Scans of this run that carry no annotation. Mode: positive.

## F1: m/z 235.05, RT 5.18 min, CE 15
[138.94;36, 164.97;20, 218.04;33, 235.05;100]

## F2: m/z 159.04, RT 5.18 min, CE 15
[78.99;73, 85.01;86, 98.99;73, 101.00;100]

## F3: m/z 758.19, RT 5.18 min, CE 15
[73.05;14, 147.06;31, 148.06;5, 149.04;5, 207.03;13, 209.03;5, 221.08;25, 222.07;7, 266.99;6, 281.04;100, 281.38;4, 282.05;8, 283.04;9, 284.04;4, 299.05;4, 324.97;6, 326.95;16, 326.97;4, 327.95;7, 341.00;39, 342.00;5, 343.00;5, 343.01;14, 355.06;12, 355.06;8, 356.06;13, 415.02;10, 416.02;4, 429.07;6, 429.08;11, 451.19;4, 453.88;5, 503.08;6, 503.09;5, 504.09;11, 758.19;19]

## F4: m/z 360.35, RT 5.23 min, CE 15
[55.68;8, 64.50;8, 75.11;6, 78.67;8, 81.60;9, 89.12;7, 91.05;41, 92.06;8, 97.67;9, 97.74;9, 102.60;10, 125.44;8, 130.00;7, 133.20;8, 138.10;8, 141.61;8, 149.56;10, 162.80;8, 175.04;8, 177.32;9, 187.99;22, 188.60;8, 195.71;14, 210.64;9, 243.48;10, 268.29;43, 270.30;10, 289.24;13, 325.40;7, 328.12;7, 340.19;6, 340.26;6, 352.23;6, 353.06;7, 353.76;12, 360.35;100]

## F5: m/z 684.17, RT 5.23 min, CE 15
[73.05;9, 137.49;8, 147.06;25, 207.03;50, 208.03;9, 209.02;7, 210.40;7, 221.08;48, 223.05;7, 223.07;7, 266.99;36, 268.98;11, 281.04;32, 324.98;24, 341.01;100, 342.01;65, 343.00;21, 344.00;7, 355.05;29, 355.06;12, 357.05;15, 388.79;6, 400.97;21, 401.96;7, 429.06;12, 429.07;48, 430.07;29, 431.07;27, 461.47;8, 489.04;7, 491.47;9, 557.23;7, 630.48;7, 645.75;11, 663.95;6, 684.17;18]

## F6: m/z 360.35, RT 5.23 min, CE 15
[82.16;3, 92.05;9, 113.11;2, 132.87;2, 136.11;5, 147.51;3, 159.05;2, 164.95;3, 166.96;2, 167.96;4, 178.13;5, 182.95;3, 190.95;3, 207.75;3, 207.99;2, 216.82;3, 251.09;4, 268.29;53, 269.30;20, 270.30;4, 277.99;6, 279.13;4, 296.19;3, 298.90;4, 306.00;7, 314.15;3, 314.35;2, 333.13;5, 346.19;4, 346.38;4, 347.77;3, 358.61;8, 360.35;100, 360.74;3]

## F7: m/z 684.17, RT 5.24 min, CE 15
[147.06;15, 148.07;4, 149.06;7, 207.02;13, 207.03;7, 208.03;5, 221.07;20, 221.08;35, 265.01;5, 266.99;16, 267.99;4, 268.99;15, 281.05;13, 295.09;6, 323.71;5, 324.97;8, 341.00;100, 342.01;21, 343.00;14, 355.06;23, 356.05;9, 401.96;4, 402.98;3, 414.91;4, 429.07;28, 430.07;24, 431.07;4, 431.08;5, 447.32;5, 482.39;6, 483.38;5, 578.34;4, 607.28;3, 652.11;4, 684.16;11, 684.18;11]

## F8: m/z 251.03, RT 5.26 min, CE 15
[51.92;53, 53.79;60, 55.03;51, 58.31;71, 78.20;33, 86.80;38, 88.60;53, 90.43;45, 95.66;76, 96.94;25, 99.35;40, 104.96;100, 105.71;90, 106.15;33, 112.86;31, 117.00;26, 128.19;39, 138.94;30, 148.14;77, 152.51;45, 154.48;80, 156.79;71, 158.01;48, 159.05;39, 174.14;40, 189.11;41, 195.15;41, 201.71;56, 205.81;54, 218.34;39, 225.13;32, 229.85;34, 237.21;25, 238.83;33, 241.80;40, 244.12;33]

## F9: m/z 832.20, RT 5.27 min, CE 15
[73.05;9, 139.91;6, 147.06;19, 149.04;7, 207.02;9, 208.02;7, 221.08;28, 222.08;9, 266.99;31, 275.48;6, 281.04;88, 282.04;27, 283.04;12, 296.09;7, 325.98;8, 326.96;9, 341.01;13, 355.06;100, 356.06;28, 357.05;7, 357.06;10, 400.97;9, 401.97;6, 415.01;6, 416.03;7, 429.07;6, 429.07;6, 577.11;7, 585.46;6, 691.42;7, 696.36;8, 717.65;8, 761.58;6, 828.17;8, 832.18;7, 832.20;13]

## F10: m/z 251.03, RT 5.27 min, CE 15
[103.84;32, 110.87;32, 111.98;98, 114.65;100, 146.90;41, 156.96;34, 166.62;75, 179.96;52, 187.43;34, 223.07;45, 244.00;34]

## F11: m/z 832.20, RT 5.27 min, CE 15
[73.05;12, 147.06;11, 147.07;11, 207.03;22, 221.08;51, 222.08;14, 265.40;6, 266.99;13, 266.99;23, 267.99;11, 281.04;73, 282.04;15, 295.09;8, 296.10;12, 326.95;14, 341.00;38, 342.01;9, 346.19;6, 355.06;100, 356.06;34, 356.07;17, 357.05;9, 357.06;9, 359.02;5, 400.97;9, 400.98;6, 415.02;16, 416.02;7, 417.77;5, 429.07;9, 430.08;7, 447.12;9, 504.08;6, 578.10;6, 832.20;16, 832.22;5]

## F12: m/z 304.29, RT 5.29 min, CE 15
[51.51;15, 54.70;14, 61.38;15, 65.92;51, 87.16;28, 95.50;22, 98.23;35, 121.00;13, 136.23;14, 146.57;43, 162.58;32, 169.14;21, 177.99;15, 179.00;13, 179.11;17, 180.99;19, 181.61;13, 187.98;26, 192.19;23, 194.82;21, 201.18;13, 204.02;24, 212.23;100, 213.24;19, 231.40;22, 237.02;21, 238.14;13, 247.08;19, 257.13;13, 257.82;17, 263.82;14, 271.12;21, 273.58;14, 282.71;24, 291.31;29, 304.29;55]

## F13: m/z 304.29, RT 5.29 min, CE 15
[56.41;24, 58.11;14, 58.36;14, 83.11;44, 89.74;12, 91.05;62, 111.60;11, 138.95;17, 144.30;14, 146.89;12, 179.30;17, 191.83;19, 205.31;25, 212.23;14, 212.23;100, 212.66;16, 217.81;16, 221.01;28, 225.89;39, 230.24;14, 235.98;12, 238.37;25, 241.58;18, 279.12;13, 300.61;15, 304.29;41, 304.29;75]

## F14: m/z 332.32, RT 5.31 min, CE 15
[55.03;3, 67.09;5, 77.78;3, 79.05;5, 82.78;3, 82.93;3, 90.44;4, 91.05;6, 91.05;19, 93.76;2, 102.09;3, 138.95;7, 156.96;3, 164.96;2, 170.10;3, 171.90;2, 176.97;3, 180.29;3, 205.57;2, 219.01;6, 221.39;2, 240.26;79, 240.51;2, 241.26;18, 242.27;2, 261.05;3, 261.06;3, 268.11;5, 272.75;3, 278.19;2, 284.30;3, 296.15;3, 297.57;3, 306.58;3, 332.32;100, 332.34;2]

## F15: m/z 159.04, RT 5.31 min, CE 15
[56.78;41, 67.63;68, 80.99;51, 86.79;57, 87.03;70, 89.00;61, 91.02;68, 93.48;41, 97.42;41, 102.46;65, 103.02;43, 119.02;51, 132.25;100, 137.02;59, 142.00;38]

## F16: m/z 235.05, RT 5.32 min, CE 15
[72.10;41, 131.78;100, 138.95;57, 140.94;92, 141.96;73, 176.96;57, 190.10;76, 191.00;62, 194.97;46]

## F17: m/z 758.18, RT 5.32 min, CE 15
[147.06;23, 148.06;4, 149.04;6, 149.04;4, 203.74;4, 207.03;19, 221.08;39, 223.07;3, 265.02;3, 266.99;6, 267.99;5, 281.04;100, 282.04;19, 283.04;11, 324.98;14, 326.95;4, 327.95;8, 341.01;51, 342.01;11, 343.01;7, 355.06;20, 356.06;3, 415.21;4, 417.02;10, 429.07;3, 429.08;15, 430.07;5, 431.07;7, 439.41;5, 503.09;17, 504.08;5, 505.09;6, 615.13;6, 653.14;4, 672.90;5, 758.18;24]

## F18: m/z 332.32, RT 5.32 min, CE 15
[79.99;1, 91.05;19, 92.06;3, 98.60;3, 103.02;1, 126.55;1, 138.95;3, 140.96;2, 146.02;1, 146.95;1, 156.96;2, 157.31;3, 159.05;1, 160.04;2, 164.96;3, 178.98;1, 181.00;1, 186.98;1, 187.02;1, 190.98;2, 192.48;1, 194.97;3, 195.97;1, 202.98;2, 206.97;1, 220.99;2, 233.01;1, 240.26;48, 241.26;12, 260.05;1, 261.05;2, 262.05;5, 314.16;1, 325.33;1, 330.04;2, 332.32;100]

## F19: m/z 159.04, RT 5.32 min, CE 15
[101.00;30, 115.02;47, 115.02;14, 119.02;22, 127.02;100, 127.71;43, 129.03;56, 147.30;26, 152.27;22]

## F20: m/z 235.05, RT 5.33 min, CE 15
[81.11;36, 105.51;49, 111.09;79, 130.07;46, 138.95;79, 140.12;100, 145.08;51, 152.12;38]

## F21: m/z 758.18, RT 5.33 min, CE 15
[73.05;18, 147.06;16, 149.04;7, 207.03;18, 208.03;7, 221.08;37, 222.08;9, 266.99;6, 267.99;8, 281.04;100, 282.04;11, 282.04;10, 283.03;8, 283.04;9, 283.05;9, 324.98;10, 326.95;7, 326.96;6, 327.94;5, 334.98;6, 341.00;59, 342.01;16, 343.01;7, 344.01;5, 344.02;7, 355.05;5, 355.06;12, 356.06;10, 358.05;5, 415.01;6, 415.02;13, 416.02;10, 429.07;20, 430.08;11, 503.09;5, 758.18;37]

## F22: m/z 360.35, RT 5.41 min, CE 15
[58.39;7, 62.35;8, 63.97;4, 65.31;8, 65.51;3, 67.03;4, 78.13;4, 91.05;11, 96.74;3, 120.54;7, 144.93;4, 155.69;4, 167.77;3, 208.97;6, 220.39;5, 220.96;4, 223.18;4, 230.17;5, 233.99;4, 240.83;3, 250.08;11, 268.29;40, 269.30;3, 283.91;6, 285.85;4, 289.43;5, 295.07;4, 299.65;3, 314.57;4, 318.22;4, 327.71;4, 328.77;4, 338.07;7, 346.29;3, 353.17;5, 360.35;100]

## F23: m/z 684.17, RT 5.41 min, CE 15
[73.05;24, 77.24;19, 147.06;46, 176.02;18, 204.09;9, 206.42;8, 207.03;45, 208.02;9, 221.08;62, 222.07;10, 225.04;7, 249.55;10, 266.98;9, 266.99;40, 268.20;14, 281.04;24, 324.98;46, 325.98;17, 341.01;100, 342.01;22, 342.01;16, 343.00;45, 355.06;61, 356.06;31, 357.05;12, 357.06;21, 400.98;12, 401.69;7, 402.96;12, 429.07;77, 430.07;36, 431.07;17, 432.07;12, 455.41;14, 643.26;9, 684.17;42]

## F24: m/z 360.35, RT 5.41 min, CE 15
[51.66;3, 69.81;3, 78.99;3, 83.49;3, 91.05;47, 110.65;2, 113.11;7, 122.16;2, 166.96;4, 190.92;9, 191.98;3, 194.79;3, 198.11;2, 199.36;5, 204.00;3, 216.15;3, 219.01;3, 219.97;3, 220.97;4, 221.39;4, 226.21;6, 253.95;4, 261.04;3, 265.74;3, 268.29;40, 269.29;16, 278.21;5, 291.81;5, 304.17;3, 314.32;7, 314.53;3, 324.98;7, 328.68;4, 343.01;3, 345.19;3, 360.35;100]

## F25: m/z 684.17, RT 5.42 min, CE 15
[73.05;25, 147.06;9, 207.02;34, 207.03;6, 221.08;27, 222.08;11, 223.09;4, 225.04;4, 250.37;6, 265.01;6, 266.99;9, 267.99;5, 281.04;11, 282.05;7, 284.04;7, 324.44;4, 324.97;7, 326.97;10, 341.01;100, 341.99;4, 342.01;29, 343.00;9, 355.06;19, 355.06;20, 356.06;16, 357.05;6, 400.98;10, 401.96;5, 429.07;47, 430.07;10, 431.07;18, 445.10;5, 476.98;6, 652.41;5, 684.17;17, 684.19;5]

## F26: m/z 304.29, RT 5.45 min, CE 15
[56.25;15, 66.75;12, 67.88;10, 68.40;12, 69.91;13, 87.67;19, 87.76;13, 91.05;23, 99.88;12, 101.12;11, 103.81;18, 109.89;11, 110.41;11, 123.59;11, 125.70;9, 126.28;9, 129.07;12, 132.12;10, 136.94;10, 138.95;13, 142.04;13, 149.68;23, 178.09;14, 186.41;14, 199.92;25, 202.26;10, 202.87;9, 210.72;21, 212.23;61, 213.24;27, 231.09;12, 231.25;10, 284.83;19, 286.24;21, 296.64;11, 304.29;100]

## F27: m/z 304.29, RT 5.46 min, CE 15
[64.73;11, 68.12;15, 77.94;38, 91.05;96, 92.06;11, 102.36;21, 138.95;32, 138.95;15, 139.95;16, 142.64;12, 162.31;46, 174.88;15, 212.23;100, 213.23;18, 218.73;23, 231.25;11, 241.63;9, 280.28;25, 281.30;19, 300.13;28, 304.29;86]

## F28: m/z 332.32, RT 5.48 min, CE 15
[56.93;2, 69.46;2, 71.98;2, 79.06;2, 80.85;2, 81.46;2, 82.65;2, 89.63;2, 91.05;23, 92.05;2, 92.06;3, 101.77;2, 123.69;2, 134.66;3, 134.70;4, 138.95;6, 139.95;4, 149.62;2, 162.98;3, 164.96;2, 177.00;2, 191.47;2, 203.41;2, 234.04;6, 238.58;4, 240.26;53, 240.95;2, 241.26;8, 242.27;2, 251.74;2, 256.98;2, 259.03;2, 273.17;2, 274.28;2, 312.95;4, 332.32;100]

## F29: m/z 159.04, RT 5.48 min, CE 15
[78.98;89, 87.02;89, 101.00;50, 116.95;53, 122.90;100, 126.80;80, 131.02;44]

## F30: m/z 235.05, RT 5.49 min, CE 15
[63.99;14, 77.04;37, 79.06;17, 124.55;100, 132.01;20, 138.95;41, 141.07;22, 152.11;36, 216.66;26, 216.73;15, 227.53;26, 229.50;37, 235.05;15]

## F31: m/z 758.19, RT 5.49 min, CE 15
[73.05;7, 147.06;17, 207.02;11, 208.03;8, 221.08;39, 222.08;8, 224.41;8, 266.99;10, 267.99;6, 281.04;100, 282.04;17, 282.05;8, 283.03;7, 284.04;6, 303.96;5, 324.97;8, 326.95;14, 329.85;10, 341.00;40, 342.00;13, 342.01;6, 347.85;8, 355.06;32, 357.06;7, 401.97;7, 415.02;16, 416.02;12, 429.07;22, 430.07;6, 430.08;11, 438.85;6, 503.09;19, 504.09;10, 505.08;8, 758.18;20, 758.19;5]

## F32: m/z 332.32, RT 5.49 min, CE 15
[65.04;2, 91.05;31, 92.06;4, 104.95;2, 115.02;2, 117.07;2, 119.08;3, 132.99;3, 138.95;13, 139.95;3, 140.11;2, 156.96;2, 159.04;3, 170.98;2, 174.09;1, 175.98;2, 178.20;1, 190.98;4, 194.97;4, 195.98;2, 210.44;2, 219.01;2, 240.26;64, 240.73;2, 241.26;8, 242.27;4, 245.60;2, 248.57;1, 258.13;3, 259.27;1, 263.14;4, 282.19;1, 314.15;1, 332.15;2, 332.32;100, 332.40;1]

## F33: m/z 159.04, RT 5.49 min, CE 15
[98.01;65, 117.00;69, 129.03;92, 143.07;62, 151.32;100]

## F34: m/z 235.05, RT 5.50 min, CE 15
[138.95;100, 148.97;36, 195.16;41, 220.06;82]

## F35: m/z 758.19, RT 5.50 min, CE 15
[73.05;8, 147.06;6, 147.06;17, 149.04;5, 207.03;11, 207.03;4, 208.03;5, 221.07;6, 221.08;31, 221.58;4, 222.08;7, 223.08;4, 265.01;4, 266.99;11, 281.04;100, 282.04;38, 283.03;7, 283.04;13, 324.97;5, 326.95;6, 326.96;6, 328.95;6, 329.95;5, 341.00;58, 342.01;10, 343.00;7, 355.05;4, 415.02;4, 416.02;6, 429.07;18, 430.07;4, 430.07;4, 503.09;13, 504.09;15, 505.09;8, 758.18;27]

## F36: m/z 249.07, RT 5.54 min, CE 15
[59.00;38, 63.96;41, 71.48;53, 75.46;86, 80.85;35, 86.92;31, 88.13;100, 92.82;44, 99.86;32, 101.09;23, 105.83;37, 110.98;24, 113.09;55, 123.67;36, 130.97;72, 138.95;23, 142.15;44, 146.56;37, 148.77;38, 154.97;27, 158.82;35, 161.91;23, 162.56;37, 176.19;41, 176.30;58, 183.01;63, 186.71;77, 189.65;53, 197.68;45, 198.09;28, 211.37;46, 222.10;22, 232.74;31, 237.22;46, 247.53;36, 249.07;46]

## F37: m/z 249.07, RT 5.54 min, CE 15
[87.97;56, 134.52;40, 136.09;100, 190.98;42, 192.98;60, 236.36;72, 241.96;44]

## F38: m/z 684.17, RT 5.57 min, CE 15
[126.93;9, 130.14;10, 147.06;11, 173.56;8, 174.55;9, 207.02;10, 207.03;26, 208.03;9, 221.08;20, 222.08;10, 223.07;13, 266.99;38, 281.04;18, 313.15;10, 324.98;10, 326.95;12, 341.01;100, 342.00;11, 343.00;8, 343.00;16, 348.02;8, 355.06;26, 382.35;9, 393.15;9, 402.97;10, 412.37;8, 415.06;10, 417.60;8, 429.07;50, 429.08;19, 430.07;28, 489.04;9, 504.32;8, 505.22;10, 622.93;8, 684.17;31]

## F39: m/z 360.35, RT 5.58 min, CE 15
[55.13;17, 63.58;10, 70.08;5, 84.13;19, 85.08;17, 91.05;24, 126.08;5, 134.95;7, 179.14;9, 182.96;5, 183.13;13, 198.12;6, 202.98;12, 203.98;5, 205.97;6, 216.98;6, 219.00;11, 233.96;6, 238.19;5, 241.39;5, 268.29;100, 270.30;30, 271.96;5, 288.37;6, 290.03;7, 290.21;10, 306.68;24, 314.14;6, 314.76;11, 319.14;15, 330.33;8, 336.42;9, 344.51;22, 357.21;7, 360.35;93, 360.61;5]

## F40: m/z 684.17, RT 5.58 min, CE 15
[73.05;12, 147.06;7, 149.04;7, 207.02;20, 208.03;13, 221.08;21, 223.08;7, 266.99;28, 267.99;7, 268.99;5, 281.04;7, 281.04;16, 295.09;5, 299.05;5, 324.97;14, 324.98;5, 341.01;100, 342.01;24, 343.00;7, 343.01;11, 355.05;7, 355.06;20, 356.06;16, 357.05;6, 400.97;5, 429.07;42, 430.07;10, 430.08;20, 431.07;6, 432.08;4, 449.57;5, 460.69;6, 482.22;5, 522.96;5, 684.17;22, 684.18;6]

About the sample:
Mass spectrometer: Waters SYNAPT G2-S
